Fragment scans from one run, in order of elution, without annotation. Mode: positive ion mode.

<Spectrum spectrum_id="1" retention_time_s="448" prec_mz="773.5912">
<mz_array>101.077 214.055 219.174 220.179 241.167 313.177 708.708 765.128 771.484 773.580</mz_array>
<intensity_array>22 24 100 22 21 22 23 21 35 74</intensity_array>
</Spectrum>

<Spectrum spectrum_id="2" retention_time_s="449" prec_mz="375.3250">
<mz_array>121.964 157.090 159.109 208.018 278.153 303.184 326.057 357.296 373.306 373.331</mz_array>
<intensity_array>78 82 79 70 67 67 66 73 90 100</intensity_array>
</Spectrum>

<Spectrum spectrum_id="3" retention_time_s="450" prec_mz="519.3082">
<mz_array>95.085 191.142 236.165 364.195 425.216 476.406 481.246 517.328 517.366 519.303</mz_array>
<intensity_array>52 52 51 51 58 49 86 52 100 55</intensity_array>
</Spectrum>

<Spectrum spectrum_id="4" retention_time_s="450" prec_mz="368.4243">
<mz_array>107.085 130.156 172.192 182.163 229.167 285.147 311.196 352.406 356.278 368.426</mz_array>
<intensity_array>21 26 23 21 25 21 21 26 25 100</intensity_array>
</Spectrum>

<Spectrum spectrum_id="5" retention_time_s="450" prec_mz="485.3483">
<mz_array>100.867 135.109 183.137 189.165 223.156 311.291 341.235 447.453 483.375 485.341</mz_array>
<intensity_array>20 25 21 21 22 21 23 23 37 100</intensity_array>
</Spectrum>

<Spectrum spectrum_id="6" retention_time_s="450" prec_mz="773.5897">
<mz_array>101.057 128.950 144.072 201.080 219.173 220.178 344.208 548.130 771.480 773.590</mz_array>
<intensity_array>19 18 18 23 92 23 18 18 30 100</intensity_array>
</Spectrum>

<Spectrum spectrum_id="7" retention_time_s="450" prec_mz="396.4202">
<mz_array>130.156 131.088 176.986 196.082 200.142 250.161 294.281 294.311 340.358 396.421</mz_array>
<intensity_array>32 18 17 18 17 17 19 18 25 100</intensity_array>
</Spectrum>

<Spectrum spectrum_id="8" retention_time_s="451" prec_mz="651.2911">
<mz_array>112.112 218.010 298.075 299.077 300.071 301.075 367.133 368.130 369.129 371.128</mz_array>
<intensity_array>9 14 100 17 54 15 25 8 14 9</intensity_array>
</Spectrum>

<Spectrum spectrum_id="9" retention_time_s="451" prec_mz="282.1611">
<mz_array>107.044 120.056 121.064 163.106 167.083 171.102 184.112 185.128 223.095 226.093</mz_array>
<intensity_array>31 69 49 41 30 29 51 35 29 100</intensity_array>
</Spectrum>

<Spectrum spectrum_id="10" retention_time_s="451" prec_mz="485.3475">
<mz_array>124.088 171.104 216.177 226.160 311.284 385.249 429.288 443.328 483.351 485.342</mz_array>
<intensity_array>21 23 22 21 21 22 21 22 26 100</intensity_array>
</Spectrum>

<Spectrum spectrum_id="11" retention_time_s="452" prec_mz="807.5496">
<mz_array>107.970 137.089 292.184 321.173 330.974 368.251 634.444 649.492 697.928 807.541</mz_array>
<intensity_array>21 23 20 20 22 21 22 20 23 100</intensity_array>
</Spectrum>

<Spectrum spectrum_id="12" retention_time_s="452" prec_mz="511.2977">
<mz_array>143.011 229.153 231.102 236.982 256.254 275.116 276.117 454.142 478.406 511.290</mz_array>
<intensity_array>18 18 21 20 21 29 20 21 20 100</intensity_array>
</Spectrum>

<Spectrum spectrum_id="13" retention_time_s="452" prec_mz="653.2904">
<mz_array>200.006 209.130 218.012 298.072 299.076 300.071 367.134 368.136 369.131 371.131</mz_array>
<intensity_array>17 17 20 47 34 100 25 18 25 18</intensity_array>
</Spectrum>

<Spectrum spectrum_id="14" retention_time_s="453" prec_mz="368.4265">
<mz_array>63.024 116.103 170.096 179.012 184.900 217.138 230.105 256.256 322.019 368.422</mz_array>
<intensity_array>25 21 25 21 27 30 24 26 27 100</intensity_array>
</Spectrum>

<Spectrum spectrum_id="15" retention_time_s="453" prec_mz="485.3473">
<mz_array>124.128 141.016 149.120 321.128 344.337 377.187 469.325 483.321 483.383 485.342</mz_array>
<intensity_array>38 40 38 100 45 88 40 56 60 66</intensity_array>
</Spectrum>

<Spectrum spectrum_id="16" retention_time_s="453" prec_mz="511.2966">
<mz_array>149.091 194.964 203.146 229.149 270.161 275.115 276.111 305.889 363.788 511.292</mz_array>
<intensity_array>13 13 13 12 13 23 18 13 12 100</intensity_array>
</Spectrum>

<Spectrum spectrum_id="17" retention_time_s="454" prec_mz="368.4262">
<mz_array>112.110 113.112 130.155 158.976 196.121 233.107 256.259 312.322 314.329 368.424</mz_array>
<intensity_array>35 33 33 44 45 33 57 46 58 100</intensity_array>
</Spectrum>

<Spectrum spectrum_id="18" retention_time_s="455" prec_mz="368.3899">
<mz_array>144.129 147.057 166.158 188.080 232.979 264.878 312.330 313.327 329.170 368.385</mz_array>
<intensity_array>15 15 14 13 14 14 18 15 16 100</intensity_array>
</Spectrum>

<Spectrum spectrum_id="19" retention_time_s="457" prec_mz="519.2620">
<mz_array>251.042 288.001 289.099 345.156 401.223 477.336 479.267 480.272 517.364 519.260</mz_array>
<intensity_array>7 5 6 6 6 5 86 26 12 100</intensity_array>
</Spectrum>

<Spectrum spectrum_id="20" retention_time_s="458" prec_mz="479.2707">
<mz_array>154.076 157.012 186.087 251.045 252.048 253.052 307.107 308.110 364.175 479.267</mz_array>
<intensity_array>10 9 9 27 41 16 18 19 16 100</intensity_array>
</Spectrum>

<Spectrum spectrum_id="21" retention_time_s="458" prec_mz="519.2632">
<mz_array>243.069 251.039 406.160 438.205 479.259 481.402 504.229 517.370 517.447 519.259</mz_array>
<intensity_array>4 4 3 3 11 3 4 5 4 100</intensity_array>
</Spectrum>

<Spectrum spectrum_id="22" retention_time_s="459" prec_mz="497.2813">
<mz_array>136.057 156.185 220.149 309.122 441.215 442.212 474.882 485.889 495.271 497.280</mz_array>
<intensity_array>13 9 9 13 71 10 9 9 28 100</intensity_array>
</Spectrum>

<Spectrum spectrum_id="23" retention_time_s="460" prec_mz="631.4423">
<mz_array>123.121 164.106 231.938 267.069 497.363 498.293 519.248 525.306 628.401 629.411</mz_array>
<intensity_array>51 51 55 50 57 53 71 49 53 100</intensity_array>
</Spectrum>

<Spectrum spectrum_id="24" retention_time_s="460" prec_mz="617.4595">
<mz_array>192.128 240.953 274.042 324.843 326.086 431.518 497.280 533.214 615.403 615.524</mz_array>
<intensity_array>49 100 47 48 49 50 100 58 52 63</intensity_array>
</Spectrum>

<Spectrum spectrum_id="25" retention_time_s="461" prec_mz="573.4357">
<mz_array>140.016 149.123 174.125 232.936 270.295 291.202 364.286 394.259 536.242 571.486</mz_array>
<intensity_array>84 82 82 84 82 95 100 77 77 82</intensity_array>
</Spectrum>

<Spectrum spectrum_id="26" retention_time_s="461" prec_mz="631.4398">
<mz_array>125.090 158.964 159.961 252.183 299.059 355.062 356.060 379.039 627.435 631.435</mz_array>
<intensity_array>24 27 25 26 24 27 33 26 23 100</intensity_array>
</Spectrum>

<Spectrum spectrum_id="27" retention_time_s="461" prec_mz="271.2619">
<mz_array>106.062 149.130 171.101 185.118 193.089 196.111 209.012 222.135 223.127 259.092</mz_array>
<intensity_array>45 48 59 100 46 44 54 45 44 47</intensity_array>
</Spectrum>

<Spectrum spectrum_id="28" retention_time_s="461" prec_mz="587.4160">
<mz_array>157.095 382.238 519.255 520.265 541.417 547.377 549.417 585.484 585.720 587.412</mz_array>
<intensity_array>15 15 47 20 21 24 15 15 18 100</intensity_array>
</Spectrum>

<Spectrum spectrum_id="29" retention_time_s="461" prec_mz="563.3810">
<mz_array>144.079 165.166 305.176 333.158 481.267 519.271 521.380 523.388 525.307 563.373</mz_array>
<intensity_array>19 20 19 21 20 26 23 20 73 100</intensity_array>
</Spectrum>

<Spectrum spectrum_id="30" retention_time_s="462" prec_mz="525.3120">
<mz_array>123.112 126.982 176.156 184.849 229.156 275.116 276.119 521.817 523.454 525.315</mz_array>
<intensity_array>26 31 26 26 61 100 38 26 26 91</intensity_array>
</Spectrum>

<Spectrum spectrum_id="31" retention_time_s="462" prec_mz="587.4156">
<mz_array>173.128 204.194 301.035 519.263 520.264 547.393 558.236 585.458 585.778 587.408</mz_array>
<intensity_array>13 11 12 41 23 19 12 14 12 100</intensity_array>
</Spectrum>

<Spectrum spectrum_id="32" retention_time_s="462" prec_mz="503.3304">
<mz_array>146.953 147.115 167.175 172.098 185.033 235.053 291.114 335.139 385.257 501.427</mz_array>
<intensity_array>56 91 60 58 100 82 92 73 57 80</intensity_array>
</Spectrum>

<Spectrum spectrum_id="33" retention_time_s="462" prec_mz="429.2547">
<mz_array>74.951 97.101 107.084 109.105 158.960 218.107 228.146 238.074 293.124 426.400</mz_array>
<intensity_array>97 64 100 63 62 60 71 78 75 66</intensity_array>
</Spectrum>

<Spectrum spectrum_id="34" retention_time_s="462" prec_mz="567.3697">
<mz_array>91.062 117.098 216.104 275.113 282.278 481.179 524.389 525.308 526.313 567.368</mz_array>
<intensity_array>31 28 30 42 38 29 32 100 43 76</intensity_array>
</Spectrum>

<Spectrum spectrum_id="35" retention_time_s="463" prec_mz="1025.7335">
<mz_array>216.124 363.261 391.816 459.345 493.504 519.266 521.249 587.272 881.404 1025.722</mz_array>
<intensity_array>24 25 21 24 24 30 25 23 28 100</intensity_array>
</Spectrum>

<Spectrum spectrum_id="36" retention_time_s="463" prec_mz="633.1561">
<mz_array>56.970 106.004 155.961 163.111 185.884 284.137 341.713 346.787 618.775 631.428</mz_array>
<intensity_array>34 39 33 30 29 32 29 28 29 100</intensity_array>
</Spectrum>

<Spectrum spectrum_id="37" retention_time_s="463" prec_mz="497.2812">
<mz_array>235.141 265.215 298.141 302.179 349.658 369.208 370.204 441.213 443.215 497.274</mz_array>
<intensity_array>15 15 14 17 17 28 15 44 22 100</intensity_array>
</Spectrum>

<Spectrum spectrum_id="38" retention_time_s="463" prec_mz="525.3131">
<mz_array>173.133 179.079 243.218 322.280 382.278 425.466 505.394 522.444 522.595 523.398</mz_array>
<intensity_array>77 72 65 76 68 60 79 69 67 100</intensity_array>
</Spectrum>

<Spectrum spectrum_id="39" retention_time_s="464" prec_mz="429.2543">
<mz_array>119.082 121.102 159.119 163.144 185.136 191.188 293.129 355.207 427.289 427.345</mz_array>
<intensity_array>28 30 25 27 27 28 100 25 33 23</intensity_array>
</Spectrum>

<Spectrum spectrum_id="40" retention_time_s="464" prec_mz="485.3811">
<mz_array>107.087 165.164 176.883 177.164 185.136 210.104 423.313 468.881 483.367 485.378</mz_array>
<intensity_array>14 18 17 15 16 15 15 15 25 100</intensity_array>
</Spectrum>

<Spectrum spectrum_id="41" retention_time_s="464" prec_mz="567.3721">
<mz_array>177.021 247.235 325.989 363.266 428.341 437.280 524.395 525.415 564.382 565.364</mz_array>
<intensity_array>43 43 43 44 46 43 47 60 74 100</intensity_array>
</Spectrum>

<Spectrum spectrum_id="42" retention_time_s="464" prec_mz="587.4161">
<mz_array>219.176 250.126 250.750 257.186 291.226 313.120 314.209 519.262 585.357 587.410</mz_array>
<intensity_array>97 18 18 18 19 18 18 34 36 100</intensity_array>
</Spectrum>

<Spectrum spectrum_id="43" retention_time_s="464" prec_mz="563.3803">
<mz_array>125.127 128.075 205.188 399.181 511.258 519.233 521.331 560.499 561.408 563.374</mz_array>
<intensity_array>28 29 31 36 52 31 32 30 54 100</intensity_array>
</Spectrum>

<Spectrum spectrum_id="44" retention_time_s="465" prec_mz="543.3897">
<mz_array>126.038 157.082 272.075 338.234 498.376 500.303 517.865 540.326 540.972 543.386</mz_array>
<intensity_array>20 18 19 17 17 18 18 17 19 100</intensity_array>
</Spectrum>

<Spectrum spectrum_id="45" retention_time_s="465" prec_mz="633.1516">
<mz_array>121.106 158.964 223.052 283.077 441.214 545.412 593.487 631.395 631.437 633.148</mz_array>
<intensity_array>26 38 29 22 22 23 28 65 93 100</intensity_array>
</Spectrum>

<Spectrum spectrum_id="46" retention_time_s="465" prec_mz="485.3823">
<mz_array>147.112 167.106 240.173 258.160 259.214 273.176 359.326 367.187 483.355 485.388</mz_array>
<intensity_array>37 43 37 38 38 45 36 37 88 100</intensity_array>
</Spectrum>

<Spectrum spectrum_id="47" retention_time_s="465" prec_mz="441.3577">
<mz_array>91.053 149.128 203.104 238.145 250.155 254.150 305.980 354.671 369.949 441.354</mz_array>
<intensity_array>12 12 13 16 13 12 14 12 14 100</intensity_array>
</Spectrum>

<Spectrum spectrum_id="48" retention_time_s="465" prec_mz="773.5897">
<mz_array>136.022 163.136 195.105 213.147 219.171 220.182 297.111 510.346 587.383 773.587</mz_array>
<intensity_array>17 19 16 17 100 19 16 16 16 76</intensity_array>
</Spectrum>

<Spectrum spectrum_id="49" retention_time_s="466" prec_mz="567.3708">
<mz_array>157.102 158.102 219.174 233.049 307.209 310.316 363.266 511.313 564.378 565.381</mz_array>
<intensity_array>38 22 18 16 25 16 100 17 20 19</intensity_array>
</Spectrum>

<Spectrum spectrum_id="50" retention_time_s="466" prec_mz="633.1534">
<mz_array>122.103 135.088 267.007 281.053 285.021 286.010 630.453 631.400 631.436 633.148</mz_array>
<intensity_array>12 14 12 12 14 14 14 30 27 100</intensity_array>
</Spectrum>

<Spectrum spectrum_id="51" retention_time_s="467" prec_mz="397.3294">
<mz_array>101.115 105.066 147.117 175.003 198.127 224.145 243.159 252.866 279.160 395.283</mz_array>
<intensity_array>68 72 63 59 66 78 65 100 68 63</intensity_array>
</Spectrum>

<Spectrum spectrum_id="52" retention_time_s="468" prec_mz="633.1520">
<mz_array>202.140 227.168 268.982 357.077 403.241 537.524 598.540 630.376 631.442 633.158</mz_array>
<intensity_array>18 20 22 18 17 18 18 26 23 100</intensity_array>
</Spectrum>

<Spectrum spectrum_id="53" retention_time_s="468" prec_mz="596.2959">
<mz_array>138.005 179.148 315.138 483.540 497.276 498.282 499.289 537.383 593.540 596.290</mz_array>
<intensity_array>4 4 4 4 4 8 5 5 4 100</intensity_array>
</Spectrum>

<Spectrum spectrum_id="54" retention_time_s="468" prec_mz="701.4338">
<mz_array>187.064 384.277 589.305 590.311 641.423 645.373 646.373 657.451 699.476 701.442</mz_array>
<intensity_array>40 31 36 36 32 100 93 34 37 54</intensity_array>
</Spectrum>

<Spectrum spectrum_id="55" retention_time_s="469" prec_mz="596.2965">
<mz_array>122.093 149.062 179.079 200.147 441.209 497.270 498.282 517.158 561.029 596.290</mz_array>
<intensity_array>7 4 3 3 5 7 6 3 3 100</intensity_array>
</Spectrum>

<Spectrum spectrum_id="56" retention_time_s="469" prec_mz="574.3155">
<mz_array>116.014 240.957 242.982 299.048 347.170 375.079 389.133 431.135 445.190 537.306</mz_array>
<intensity_array>56 56 47 47 33 40 29 27 76 100</intensity_array>
</Spectrum>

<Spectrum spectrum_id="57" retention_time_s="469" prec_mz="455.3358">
<mz_array>142.994 184.113 217.939 261.256 286.861 301.149 319.158 340.188 411.242 455.331</mz_array>
<intensity_array>17 15 18 14 15 21 18 17 17 100</intensity_array>
</Spectrum>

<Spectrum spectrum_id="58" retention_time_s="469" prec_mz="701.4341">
<mz_array>187.068 497.277 537.305 589.295 590.308 645.362 646.362 647.367 658.445 699.477</mz_array>
<intensity_array>45 43 47 39 31 100 56 32 29 27</intensity_array>
</Spectrum>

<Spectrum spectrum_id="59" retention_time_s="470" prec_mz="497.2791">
<mz_array>177.100 246.176 251.823 259.101 318.786 387.244 441.213 495.310 495.351 497.276</mz_array>
<intensity_array>59 51 46 52 46 54 62 49 59 100</intensity_array>
</Spectrum>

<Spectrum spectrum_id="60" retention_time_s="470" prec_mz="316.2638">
<mz_array>174.087 197.082 227.882 230.153 231.155 260.057 261.066 286.215 300.231 316.263</mz_array>
<intensity_array>9 14 10 14 11 21 12 19 40 100</intensity_array>
</Spectrum>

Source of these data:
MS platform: maXis
Preparation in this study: Stock compounds (10 mM DMSO) pooled per row into methanol, diluted to 10 µM; Kinetex C18 column, 7 min water-acetonitrile gradient with 0.1% formic acid; Bruker maXis qTOF, positive ESI, data-dependent MS/MS.
Study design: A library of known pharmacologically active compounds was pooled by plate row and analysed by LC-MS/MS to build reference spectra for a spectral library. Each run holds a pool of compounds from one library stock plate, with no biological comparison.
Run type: standard
Dose: 10 µM
Extract: methanol
Title: NIH Pharmacologically Active Library
